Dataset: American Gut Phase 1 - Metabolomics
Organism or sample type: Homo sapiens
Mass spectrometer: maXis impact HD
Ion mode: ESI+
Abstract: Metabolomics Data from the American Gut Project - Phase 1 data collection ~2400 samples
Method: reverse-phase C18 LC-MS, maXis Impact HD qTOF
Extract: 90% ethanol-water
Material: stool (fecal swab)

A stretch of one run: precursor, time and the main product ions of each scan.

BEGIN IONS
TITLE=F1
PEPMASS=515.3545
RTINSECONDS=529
515.3546 999
190.9005 274
512.5076 161
513.5168 154
283.2630 148
513.2789 145
409.7844 117
309.8370 104
496.3978 104
258.0728 91
99.0817 88
208.9060 88
256.2665 88
205.1919 85
308.0246 85
87.0423 82
91.0695 82
117.0921 82
471.3787 79
290.8293 76
411.2709 76
148.0493 72
274.2765 72
256.2360 69
307.1099 69
311.2947 66
388.7543 63
513.3272 63
END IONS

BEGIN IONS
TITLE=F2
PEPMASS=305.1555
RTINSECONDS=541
305.1544 999
149.0245 89
107.0674 71
128.1421 62
303.1284 62
302.3031 54
END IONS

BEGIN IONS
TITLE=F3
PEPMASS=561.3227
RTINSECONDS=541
282.2787 999
310.3087 941
559.3835 234
299.3077 191
281.2939 189
327.3353 180
561.3292 148
309.3307 99
117.0904 92
311.3091 82
559.5131 66
233.1647 42
283.2845 33
515.3317 33
83.0899 28
282.1843 26
559.2952 26
310.0989 24
141.1649 24
89.0606 22
300.3039 22
147.0274 21
409.2704 20
558.4510 20
310.2585 19
90.9670 18
181.1673 18
101.0939 17
END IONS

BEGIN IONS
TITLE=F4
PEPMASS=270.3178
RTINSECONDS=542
270.3157 999
228.0432 56
153.0898 51
85.0973 48
189.1108 44
155.1416 39
183.0247 39
95.0774 32
190.1204 32
234.2130 30
END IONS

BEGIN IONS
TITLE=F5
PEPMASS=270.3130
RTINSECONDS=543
270.3159 999
212.1871 37
127.1481 35
253.1604 32
227.1786 28
113.1298 26
175.1440 25
111.0666 23
158.1499 23
180.1787 22
267.9371 21
99.0409 19
230.1451 14
END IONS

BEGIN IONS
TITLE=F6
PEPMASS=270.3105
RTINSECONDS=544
227.2575 999
85.0980 595
192.8727 571
159.1532 476
186.0593 452
END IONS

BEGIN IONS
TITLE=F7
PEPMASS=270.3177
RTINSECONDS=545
270.3154 999
213.1553 61
233.1146 59
169.1241 46
196.1158 44
85.1001 41
227.0822 35
229.1096 35
END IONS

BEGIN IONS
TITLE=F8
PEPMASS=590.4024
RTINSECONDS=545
587.5449 999
588.5486 591
590.3988 214
310.3125 99
380.2596 39
563.3727 39
247.8309 37
544.3181 37
419.1210 36
588.0815 35
248.1680 34
588.8522 34
81.0212 31
384.7493 31
183.0101 30
409.2123 29
117.0891 27
250.8491 27
289.2472 27
311.3204 27
409.2683 27
213.1115 26
309.3405 25
477.6884 25
343.0910 24
152.0281 23
588.8960 23
254.0929 22
END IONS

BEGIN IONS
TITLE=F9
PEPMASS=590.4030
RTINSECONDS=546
587.5482 999
588.5526 779
590.3987 228
310.3148 73
531.2594 56
475.1854 52
273.1501 44
175.1356 41
586.9955 38
186.1209 37
205.1990 36
588.3065 36
244.1620 35
190.9028 34
391.0562 34
248.1613 33
189.1224 31
257.1618 31
293.1089 31
308.3018 31
429.3371 31
587.3326 31
309.3269 26
443.2647 24
215.1533 23
509.2372 23
187.1273 22
532.2510 22
END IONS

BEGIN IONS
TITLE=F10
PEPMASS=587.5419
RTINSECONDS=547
587.5495 999
235.1602 62
160.1159 49
115.0741 44
585.4586 41
586.0395 37
301.1955 32
206.1421 28
319.1372 26
532.2512 24
79.0549 23
117.0821 22
231.2124 22
243.1414 22
253.1027 21
461.1435 21
329.9554 20
331.2254 20
566.8796 19
144.9172 18
313.1987 18
468.3175 18
561.3613 17
585.4095 16
531.2413 15
585.3225 15
END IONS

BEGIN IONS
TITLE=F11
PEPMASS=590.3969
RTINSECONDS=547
587.5496 999
588.5536 408
590.4048 193
588.4136 94
310.3102 93
117.0908 51
87.0394 44
587.4805 43
475.2106 42
515.4415 38
447.3219 34
263.1615 33
184.8863 32
291.2003 30
588.3334 29
81.0315 28
135.0984 28
274.2690 28
309.3347 28
588.5035 28
137.1289 26
356.0779 25
259.1669 24
496.3349 23
584.3920 23
190.9055 22
327.3043 22
364.0479 22
END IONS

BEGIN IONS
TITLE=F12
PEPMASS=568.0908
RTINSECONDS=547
282.2784 999
310.3105 926
565.5677 852
566.5712 444
311.3124 272
299.3051 243
283.2823 229
327.3360 174
281.2943 158
309.3248 144
300.3088 39
328.3370 36
312.3180 31
117.0886 28
233.1783 27
195.1463 26
284.2852 22
547.5379 16
565.3679 13
115.0685 12
157.1230 12
191.9031 11
297.1648 11
282.2030 10
310.2259 10
329.3340 10
END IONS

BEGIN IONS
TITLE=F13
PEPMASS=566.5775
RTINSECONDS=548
310.3100 999
282.2783 939
566.5705 349
299.3061 221
283.2804 203
281.2948 198
311.3115 188
327.3360 184
309.3279 178
328.3396 75
300.3108 47
117.0897 36
284.2881 36
233.1734 31
175.1295 28
282.2143 24
563.3849 19
85.1006 15
564.6342 14
290.3527 13
329.3469 13
127.0117 12
390.2388 11
137.1043 11
290.1265 10
174.1117 10
282.8325 10
END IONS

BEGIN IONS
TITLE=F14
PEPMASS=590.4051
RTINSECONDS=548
587.5480 999
588.5597 440
590.3997 306
310.3093 81
587.4901 75
588.9007 69
115.0730 55
545.3917 43
554.8685 40
233.1759 37
311.3176 36
588.4163 36
293.2010 31
485.2976 31
588.7552 31
327.3418 30
117.0875 29
273.2097 29
311.7186 29
186.1272 27
235.1019 26
514.9841 26
239.1816 24
532.3353 24
287.1909 23
587.3416 22
588.4802 22
157.1265 21
END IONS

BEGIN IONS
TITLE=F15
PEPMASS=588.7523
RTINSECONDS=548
117.0883 999
438.2999 461
583.8945 461
310.3240 442
475.2896 384
206.1371 375
213.1602 375
321.2285 336
325.2143 336
349.2609 336
341.0880 327
329.9536 307
306.2207 298
332.1829 298
495.3276 298
151.1097 269
291.2279 269
554.8956 269
87.0444 259
186.1256 259
538.0051 250
192.0082 240
390.2619 231
505.3429 231
557.4459 231
END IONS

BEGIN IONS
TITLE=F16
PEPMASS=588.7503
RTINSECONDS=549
117.0902 999
87.0430 806
228.8125 666
393.9680 648
186.1208 613
474.9125 596
177.1117 578
562.9443 578
586.0496 578
443.2675 561
118.0944 508
586.2323 491
244.1626 473
288.1936 438
503.3116 438
82.0733 421
308.2931 421
133.0858 385
219.1465 385
302.2055 385
407.2966 385
271.8054 368
380.2444 368
387.2315 368
END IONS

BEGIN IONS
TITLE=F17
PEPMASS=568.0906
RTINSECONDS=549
310.3098 999
282.2798 904
565.5662 835
566.5696 401
311.3159 218
281.2919 208
283.2833 200
309.3262 188
299.3055 162
327.3383 144
300.3047 66
108.0852 47
117.0904 45
328.3384 45
284.2859 34
312.3178 32
115.0741 31
137.1027 20
99.0795 19
175.1325 18
331.3780 18
233.1753 15
158.8482 13
327.2980 12
281.1767 11
475.7602 11
310.2631 11
166.1304 11
END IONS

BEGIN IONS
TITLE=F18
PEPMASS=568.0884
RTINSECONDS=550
565.5673 999
282.2791 642
310.3099 564
566.5699 425
299.3040 145
283.2807 142
309.3242 132
327.3343 122
311.3116 115
281.2975 109
175.1325 64
117.0891 45
328.3376 25
300.3114 23
565.4456 20
284.2867 20
310.2526 17
233.1808 13
87.0441 11
282.2344 11
291.2205 10
88.0460 10
108.0856 10
566.3441 10
END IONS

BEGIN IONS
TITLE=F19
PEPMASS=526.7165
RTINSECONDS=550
190.8987 999
208.9136 189
188.9048 147
229.0799 114
155.1826 111
89.0573 98
284.8199 98
524.8093 98
101.0609 95
356.1806 91
371.2501 91
283.1694 88
175.1148 85
523.2875 85
81.0297 82
208.9847 82
267.2610 82
524.3345 78
109.0998 75
263.1237 75
270.2354 75
459.0135 75
487.3249 75
524.3002 72
505.2380 62
363.0976 59
443.3926 59
238.1828 55
END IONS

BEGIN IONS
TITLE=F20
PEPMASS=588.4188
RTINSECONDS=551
117.0920 999
302.2086 916
207.1435 783
250.9404 783
585.4049 716
410.7660 699
388.2186 666
563.3862 649
175.1283 633
207.1071 633
561.3688 616
190.8937 600
244.1663 566
379.3453 566
492.8427 566
418.8048 550
87.0399 533
371.7662 483
191.9009 466
229.1499 466
310.3002 466
579.7949 466
217.1114 450
317.0612 450
352.2369 450
99.0794 416
198.0687 400
398.2198 400
END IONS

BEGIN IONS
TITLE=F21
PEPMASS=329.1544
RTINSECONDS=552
329.1564 999
283.1458 119
138.0390 107
162.0471 89
177.1059 89
165.1085 74
133.0875 71
243.8929 71
327.2111 71
215.8685 68
162.9043 65
305.9685 59
END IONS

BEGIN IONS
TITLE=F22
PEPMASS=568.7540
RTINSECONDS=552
310.3101 999
282.2788 924
565.5673 753
566.5677 579
283.2810 291
311.3132 291
299.3040 244
327.3370 219
281.2926 135
300.3080 125
309.3250 98
328.3460 69
137.1037 48
284.2844 41
117.0890 37
312.3169 36
565.4722 30
83.0862 26
195.1466 26
176.1459 24
310.2605 23
425.3323 23
566.9029 23
108.0680 22
281.2625 21
447.2293 20
547.5668 20
82.9227 19
END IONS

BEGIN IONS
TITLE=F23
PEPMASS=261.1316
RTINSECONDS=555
261.1306 999
225.0821 71
259.1891 59
231.0275 52
189.0894 46
159.0683 43
END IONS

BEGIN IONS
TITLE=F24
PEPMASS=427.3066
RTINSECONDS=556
427.3047 999
165.0992 108
173.1409 100
213.0485 89
257.2226 86
187.1474 83
121.1031 81
256.9632 81
206.1901 65
133.0456 62
205.0675 62
237.1351 59
408.3897 59
83.0821 57
191.1816 57
239.0482 57
215.0484 54
188.9090 51
147.1163 48
256.2178 48
367.1986 48
167.0544 46
408.1530 43
END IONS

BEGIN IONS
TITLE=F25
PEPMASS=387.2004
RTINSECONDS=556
387.1989 999
385.2583 557
339.3422 183
385.3882 160
341.1913 135
80.9468 74
225.0471 74
324.3224 74
385.1935 70
345.2588 61
END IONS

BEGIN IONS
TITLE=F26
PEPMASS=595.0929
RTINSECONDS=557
310.3112 999
233.1708 263
190.9021 195
117.0881 192
137.1054 167
328.3376 158
87.0422 145
592.4150 142
127.0355 133
311.3143 133
360.2359 133
222.2220 118
313.2127 118
157.1035 114
175.1344 114
259.8427 111
314.1624 108
133.0859 102
244.1608 102
455.8097 102
495.3189 102
225.0397 99
281.0562 99
309.2925 99
347.1306 99
191.0703 93
592.5611 93
186.1234 90
END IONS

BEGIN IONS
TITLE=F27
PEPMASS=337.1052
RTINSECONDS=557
337.1057 999
151.0916 88
85.0988 72
86.0578 70
116.0571 70
177.1106 70
149.1381 67
335.2053 64
97.0979 62
314.0259 62
194.0801 59
273.0955 59
335.1591 59
235.2021 56
321.3174 56
253.0871 54
248.0152 51
121.0993 46
END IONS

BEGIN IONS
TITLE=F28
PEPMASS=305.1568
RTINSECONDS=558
305.1553 999
303.1157 111
260.0254 48
303.1490 42
89.0222 40
303.3040 38
END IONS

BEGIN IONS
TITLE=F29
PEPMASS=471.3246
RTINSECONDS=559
471.3302 999
80.9454 138
469.3147 131
130.1116 93
469.2104 88
198.9290 81
304.8269 78
315.8028 73
186.1225 68
240.2299 60
282.8121 58
154.0388 53
283.1713 53
148.1218 50
359.9198 45
END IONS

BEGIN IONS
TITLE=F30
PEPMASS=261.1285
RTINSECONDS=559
261.1282 999
242.1286 121
186.0629 82
231.0283 82
177.1405 71
259.2841 68
216.0943 65
END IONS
